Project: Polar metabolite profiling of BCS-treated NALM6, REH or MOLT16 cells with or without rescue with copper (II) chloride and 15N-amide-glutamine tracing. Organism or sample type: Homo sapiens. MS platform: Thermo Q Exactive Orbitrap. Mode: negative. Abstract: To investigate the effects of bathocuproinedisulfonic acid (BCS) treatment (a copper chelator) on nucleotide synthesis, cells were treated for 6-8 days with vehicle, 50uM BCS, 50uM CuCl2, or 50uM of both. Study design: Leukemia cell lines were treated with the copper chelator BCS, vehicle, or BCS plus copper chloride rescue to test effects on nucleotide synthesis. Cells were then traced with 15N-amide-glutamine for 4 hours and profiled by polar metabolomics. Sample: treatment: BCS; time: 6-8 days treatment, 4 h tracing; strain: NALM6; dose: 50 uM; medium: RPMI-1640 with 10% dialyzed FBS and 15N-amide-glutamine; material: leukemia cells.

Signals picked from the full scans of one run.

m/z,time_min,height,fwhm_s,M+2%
323.043,8.63,4.9e5,10,-
86.001,8.63,4.9e5,9,-
586.992,8.63,4.8e5,3,-
200.021,8.63,4.7e5,18,-
301.038,8.63,4.6e5,3,-
216.994,8.63,4.1e5,13,-
333.028,8.63,4.1e5,3,-
406.043,8.63,4.1e5,4,45
229.987,8.63,3.6e5,4,-
380.064,8.63,3.5e5,3,-
375.998,8.63,3.4e5,3,-
319.048,8.63,3.2e5,10,-
378.049,8.63,2.9e5,4,-
109.042,8.63,2.8e5,6,-
350.976,8.63,2.7e5,3,-
333.064,8.63,2.6e5,4,-
366.996,8.63,2.6e5,4,-
315.017,8.63,2.5e5,4,-
423.006,8.63,2.3e5,4,-
377.017,8.63,2.2e5,4,-
271.876,8.63,2.1e5,4,-
269.879,8.63,2.0e5,7,-
361.040,8.63,2.0e5,4,-
435.059,8.63,1.9e5,4,-
422.004,8.63,1.8e5,4,-
320.063,8.63,1.8e5,14,-
423.059,8.63,1.8e5,4,-
343.029,8.63,1.7e5,6,-
238.979,8.63,1.7e5,4,-
269.039,8.63,1.7e5,6,-
293.052,8.63,1.7e5,10,-
375.037,8.63,1.6e5,4,-
380.053,8.63,1.6e5,4,-
389.053,8.63,1.5e5,7,-
360.026,8.63,1.5e5,4,-
407.063,8.63,1.4e5,4,-
445.043,8.63,1.4e5,9,-
425.003,8.63,1.3e5,4,-
282.055,8.63,1.3e5,5,-
403.032,8.63,1.3e5,4,-
393.049,8.63,1.3e5,4,-
394.756,8.63,1.3e5,4,-
273.043,8.63,1.3e5,4,-
308.067,8.63,1.2e5,6,-
378.072,8.63,1.2e5,4,-
459.059,8.63,1.2e5,4,-
246.057,8.63,1.2e5,4,-
395.083,8.63,1.2e5,10,-
401.057,8.65,1.8e5,5,-
281.028,8.65,1.3e5,7,-
359.024,8.65,1.2e5,15,-
405.029,8.66,2.8e5,6,44
423.040,8.66,1.3e5,4,-
297.023,8.68,1.4e5,13,-
152.997,8.71,4.2e5,16,-
134.047,8.71,3.4e5,9,-
166.016,8.71,2.0e5,27,-
228.010,8.71,1.9e5,6,-
139.025,8.71,1.8e5,15,-
145.010,8.73,1.7e6,9,-
145.061,8.73,1.1e6,10,-
118.053,8.73,8.6e5,15,-
308.099,8.73,3.4e5,12,-
153.032,8.73,2.1e5,27,-
226.019,8.73,1.6e5,9,-
137.026,8.76,1.7e5,28,-
220.047,8.76,1.5e5,7,-
153.021,8.76,1.4e5,22,-
236.998,8.76,1.3e5,6,-
231.063,8.78,2.2e6,7,-
364.058,8.78,1.9e6,3,-
292.073,8.78,1.8e6,4,46
71.014,8.78,1.3e6,6,-
279.053,8.78,1.2e6,3,-
323.062,8.78,9.0e5,7,-
336.063,8.78,8.9e5,3,-
139.986,8.78,8.0e5,15,-
439.149,8.78,7.1e5,4,-
308.067,8.78,7.0e5,3,-
231.052,8.78,5.9e5,4,-
306.052,8.78,5.9e5,3,-
350.975,8.78,5.7e5,3,-
277.057,8.78,5.4e5,4,-
305.052,8.78,5.2e5,6,-
138.987,8.78,5.0e5,6,-
141.032,8.78,5.0e5,9,-
123.063,8.78,4.7e5,10,-
160.843,8.78,4.3e5,9,-
234.063,8.78,4.0e5,6,-
423.090,8.78,3.3e5,8,-
402.117,8.78,3.2e5,4,-
277.037,8.78,3.0e5,4,-
371.047,8.78,3.0e5,15,-
229.987,8.78,2.9e5,2,-
375.086,8.78,2.6e5,6,-
318.052,8.78,2.4e5,6,-
409.099,8.78,2.4e5,18,-
122.026,8.78,2.3e5,16,-
382.966,8.78,2.2e5,5,-
586.993,8.78,2.2e5,4,-
178.993,8.78,2.1e5,16,-
448.123,8.78,2.0e5,11,-
391.089,8.78,1.9e5,8,-
233.031,8.78,1.8e5,6,-
302.052,8.78,1.7e5,3,-
110.993,8.78,1.7e5,7,-
114.021,8.78,1.6e5,24,-
395.063,8.78,1.5e5,4,-
362.053,8.78,1.5e5,3,-
408.059,8.78,1.5e5,18,-
280.068,8.78,1.5e5,3,-
506.982,8.78,1.4e5,10,-
368.089,8.78,1.4e5,3,-
350.042,8.78,1.4e5,4,-
84.009,8.78,1.3e5,9,-
168.985,8.78,1.3e5,25,-
321.064,8.78,1.3e5,4,-
397.079,8.78,1.2e5,4,-
193.009,8.78,1.2e5,12,-
148.995,8.78,1.2e5,15,-
291.084,8.78,1.2e5,5,-
130.052,8.81,1.7e6,12,-
171.008,8.81,1.7e6,12,-
195.052,8.81,8.7e5,10,-
211.002,8.81,4.2e5,13,-
125.026,8.81,4.0e5,13,-
197.023,8.81,4.0e5,12,-
157.125,8.81,3.7e5,31,-
130.064,8.81,3.6e5,10,-
115.042,8.81,2.9e5,15,-
223.000,8.81,2.1e5,15,-
143.037,8.81,2.0e5,6,-
86.025,8.81,2.0e5,7,-
165.031,8.81,2.0e5,9,-
226.049,8.81,1.3e5,3,-
233.155,8.81,1.3e5,12,-
233.067,8.83,2.5e5,7,-
99.009,8.83,2.0e6,15,-
75.009,8.83,1.1e6,10,-
165.034,8.83,6.4e5,9,-
307.031,8.83,4.4e5,3,-
165.097,8.83,3.5e5,10,-
325.042,8.83,3.2e5,3,-
312.066,8.83,2.6e5,6,-
83.025,8.83,2.6e5,28,-
319.031,8.83,2.3e5,7,-
331.088,8.83,2.2e5,3,-
165.051,8.83,2.2e5,10,-
118.016,8.83,2.1e5,27,-
81.046,8.83,2.0e5,19,-
237.062,8.83,1.8e5,9,-
319.100,8.83,1.6e5,10,-
82.030,8.83,1.5e5,18,-
96.009,8.83,1.3e5,18,-
256.096,8.86,6.3e5,9,-
422.144,8.86,4.0e5,9,-
283.265,8.86,2.1e5,7,-
187.023,8.86,2.1e5,13,-
258.985,8.88,2.5e5,4,-
259.978,8.88,1.7e5,4,-
331.556,8.88,1.5e5,9,-
114.058,8.88,1.2e5,18,-
364.058,8.91,1.5e6,3,-
353.054,8.91,1.5e6,3,-
318.096,8.91,1.2e6,9,-
383.064,8.91,1.0e6,3,-
319.048,8.91,9.8e5,3,-
151.005,8.91,9.3e5,13,-
371.020,8.91,9.1e5,9,-
145.010,8.91,8.5e5,10,-
291.073,8.91,8.5e5,20,-
307.048,8.91,8.0e5,3,-
308.068,8.91,7.7e5,3,-
439.090,8.91,7.3e5,3,-
269.015,8.91,7.2e5,3,-
664.119,8.91,5.3e5,13,7
357.068,8.91,5.3e5,3,-
352.057,8.91,4.1e5,3,-
229.977,8.91,3.8e5,4,-
247.046,8.91,3.6e5,13,-
72.993,8.91,3.6e5,16,-
369.085,8.91,3.5e5,3,-
380.064,8.91,3.4e5,3,-
563.949,8.91,3.3e5,3,-
262.057,8.91,3.2e5,6,-
377.054,8.91,2.9e5,3,-
353.071,8.91,2.9e5,11,-
287.041,8.91,2.8e5,9,-
233.067,8.91,2.7e5,3,-
382.080,8.91,2.6e5,3,-
249.026,8.91,2.5e5,3,-
284.042,8.91,2.4e5,6,-
382.068,8.91,2.4e5,3,-
345.068,8.91,2.2e5,3,-
333.045,8.91,2.0e5,11,-
238.979,8.91,2.0e5,3,-
281.052,8.91,2.0e5,4,-
137.037,8.91,2.0e5,18,-
451.091,8.91,1.9e5,3,-
373.045,8.91,1.9e5,4,-
438.094,8.91,1.9e5,3,-
145.052,8.91,1.7e5,15,-
367.069,8.91,1.7e5,7,-
578.948,8.91,1.6e5,4,-
123.010,8.91,1.6e5,28,-
379.050,8.91,1.6e5,3,-
222.992,8.91,1.6e5,4,-
469.101,8.91,1.5e5,4,-
303.036,8.91,1.5e5,4,-
375.998,8.91,1.5e5,3,-
268.018,8.91,1.4e5,3,-
276.073,8.91,1.4e5,4,-
350.042,8.91,1.3e5,4,-
355.034,8.91,1.2e5,4,-
229.036,8.91,1.2e5,10,-
155.001,8.93,2.6e5,6,-
141.021,8.93,2.5e5,19,-
171.031,8.93,1.5e5,16,-
92.048,8.95,2.9e5,12,-
129.032,8.95,2.5e5,28,-
167.006,8.95,1.5e5,10,-
321.081,8.95,1.5e5,15,-
169.015,8.98,1.6e6,12,-
291.036,8.98,1.6e6,9,-
180.992,8.98,1.4e6,7,-
71.014,8.98,9.2e5,12,-
112.990,8.98,8.2e5,24,-
309.047,8.98,6.9e5,9,-
218.031,8.98,6.7e5,7,-
255.993,8.98,4.8e5,5,-
182.989,8.98,4.5e5,9,-
179.021,8.98,3.9e5,9,-
110.026,8.98,3.9e5,27,-
128.001,8.98,3.6e5,10,-
95.980,8.98,3.1e5,19,-
214.997,8.98,3.0e5,7,-
307.031,8.98,3.0e5,8,-
189.005,8.98,2.9e5,10,-
106.997,8.98,2.5e5,9,-
159.031,8.98,1.7e5,15,-
116.985,8.98,1.7e5,7,-
158.995,8.98,1.6e5,7,-
174.014,8.98,1.5e5,9,-
402.014,8.98,1.3e5,6,-
84.009,8.98,1.2e5,12,-
168.014,9.00,1.1e6,13,-
435.079,9.00,6.0e5,14,-
102.020,9.00,4.1e5,21,-
226.013,9.00,3.3e5,6,-
335.063,9.00,2.9e5,9,-
319.031,9.00,2.9e5,9,-
266.060,9.00,2.7e5,13,-
193.025,9.00,2.1e5,7,-
193.036,9.00,2.1e5,12,-
145.026,9.00,1.5e5,10,-
419.065,9.00,1.4e5,6,-
88.012,9.00,1.4e5,7,-
384.051,9.00,1.4e5,13,-
244.023,9.00,1.3e5,7,-
179.057,9.00,1.3e5,12,-
80.965,9.03,1.1e6,30,-
168.044,9.03,3.2e5,10,-
156.014,9.03,3.0e5,25,-
143.109,9.03,2.8e5,27,-
212.076,9.05,8.4e5,31,-
96.970,9.08,1.5e6,10,-
662.103,9.08,8.3e5,9,-
245.031,9.08,7.4e5,15,-
346.056,9.08,6.6e5,10,15
540.055,9.08,3.7e5,9,-
116.037,9.08,1.5e5,18,-
383.986,9.08,1.4e5,12,-
343.042,9.08,1.2e5,10,-
119.036,9.10,2.0e6,6,-
383.047,9.10,6.3e5,10,-
391.033,9.10,4.7e5,8,-
409.044,9.12,1.4e5,10,-
128.050,9.13,8.7e5,6,-
390.037,9.15,1.3e5,12,-
209.031,9.15,1.6e6,21,-
349.059,9.15,6.4e5,7,-
136.042,9.15,5.5e5,35,-
145.063,9.15,4.1e5,7,-
152.037,9.15,2.9e5,30,-
389.034,9.15,2.8e5,4,-
348.062,9.15,2.4e5,6,-
171.141,9.15,2.3e5,4,-
157.016,9.15,2.0e5,4,-
263.041,9.15,1.8e5,15,-
246.034,9.15,1.8e5,4,-
226.019,9.15,1.7e5,4,-
316.036,9.15,1.5e5,6,-
394.063,9.15,1.4e5,4,-
338.017,9.15,1.3e5,7,-
387.038,9.15,1.3e5,12,-
436.082,9.15,1.3e5,17,-
130.016,9.18,1.4e6,21,-
203.021,9.18,6.6e5,6,-
100.041,9.18,5.1e5,6,-
76.970,9.18,5.1e5,7,-
189.005,9.18,4.9e5,4,-
121.031,9.18,4.1e5,35,-
301.043,9.18,3.2e5,12,-
165.021,9.18,3.1e5,31,-
91.022,9.18,2.9e5,4,-
131.000,9.18,2.7e5,9,-
317.032,9.18,2.5e5,7,-
278.999,9.18,2.4e5,7,-
126.021,9.18,2.4e5,34,-
238.979,9.18,1.8e5,4,-
82.030,9.18,1.4e5,6,-
392.037,9.18,1.2e5,12,-
71.014,9.20,2.2e6,7,-
88.988,9.20,1.0e6,9,-
175.009,9.20,8.2e5,4,-
73.029,9.20,5.3e5,13,-
130.024,9.20,5.2e5,7,-
379.052,9.20,3.4e5,11,-
307.048,9.20,2.6e5,4,-
249.022,9.20,2.5e5,6,-
350.050,9.20,2.2e5,6,-
233.031,9.20,1.9e5,4,-
273.977,9.20,1.8e5,6,-
382.063,9.20,1.8e5,14,-
309.916,9.20,1.4e5,4,-
426.937,9.22,6.7e5,3,31
260.993,9.22,2.1e5,10,-
410.960,9.22,1.4e5,6,-
245.972,9.22,1.3e5,4,-
394.760,9.22,1.2e5,4,-
350.976,9.23,1.9e6,4,-
335.043,9.23,1.8e6,4,-
229.987,9.23,1.7e6,4,-
363.038,9.23,1.3e6,4,-
321.047,9.23,1.1e6,4,-
347.043,9.23,1.1e6,7,-
364.991,9.23,1.0e6,3,-
226.997,9.23,8.9e5,4,-
341.073,9.23,7.5e5,4,-
381.049,9.23,6.1e5,4,-
339.057,9.23,5.9e5,13,-
337.059,9.23,4.0e5,4,-
275.980,9.23,3.9e5,4,-
302.035,9.23,3.6e5,4,-
346.047,9.23,3.5e5,4,-
408.060,9.23,3.4e5,4,-
277.944,9.23,3.0e5,4,-
354.065,9.23,2.8e5,9,-
293.176,9.23,2.7e5,4,-
383.065,9.23,2.4e5,4,-
422.996,9.23,2.4e5,2,-
230.982,9.23,2.3e5,4,-
572.994,9.23,2.2e5,7,-
274.000,9.23,2.2e5,6,-
302.044,9.23,2.2e5,4,-
380.054,9.23,2.2e5,4,-
309.046,9.23,2.1e5,4,-
409.043,9.23,2.1e5,4,-
362.042,9.23,1.9e5,4,-
303.975,9.23,1.9e5,4,-
334.047,9.23,1.8e5,4,-
456.087,9.27,2.1e5,16,-
394.987,9.27,1.6e5,10,-
393.080,9.27,1.4e5,10,-
353.992,9.27,1.3e5,9,-
374.043,9.27,1.7e6,9,-
157.016,9.27,1.6e6,12,-
199.983,9.27,1.2e6,10,-
213.983,9.27,1.0e6,25,-
128.050,9.27,1.0e6,12,-
72.993,9.27,8.1e5,9,-
389.014,9.27,7.9e5,9,5
176.091,9.27,7.7e5,12,-
322.022,9.27,6.6e5,6,-
217.047,9.27,6.5e5,10,-
276.988,9.27,6.0e5,7,-
272.089,9.27,5.6e5,9,-
261.062,9.27,5.4e5,4,-
271.004,9.27,5.3e5,4,-
255.233,9.27,5.0e5,9,-
303.466,9.27,4.8e5,7,-
549.060,9.27,4.6e5,9,-
88.012,9.27,4.5e5,9,-
283.265,9.27,3.3e5,4,-
572.002,9.29,5.4e5,7,-
539.026,9.29,1.6e5,9,47
571.054,9.29,1.5e5,21,-
86.001,9.30,2.1e6,9,-
394.947,9.30,1.7e6,4,-
198.991,9.30,1.7e6,16,-
229.988,9.30,1.0e6,3,-
359.027,9.30,7.5e5,6,-
391.070,9.30,4.6e5,6,-
231.063,9.30,4.5e5,6,-
365.996,9.30,4.2e5,4,-
449.078,9.30,3.6e5,4,-
334.048,9.30,2.6e5,4,-
447.061,9.30,2.6e5,4,-
403.970,9.30,2.5e5,4,-
131.036,9.32,7.7e5,9,-
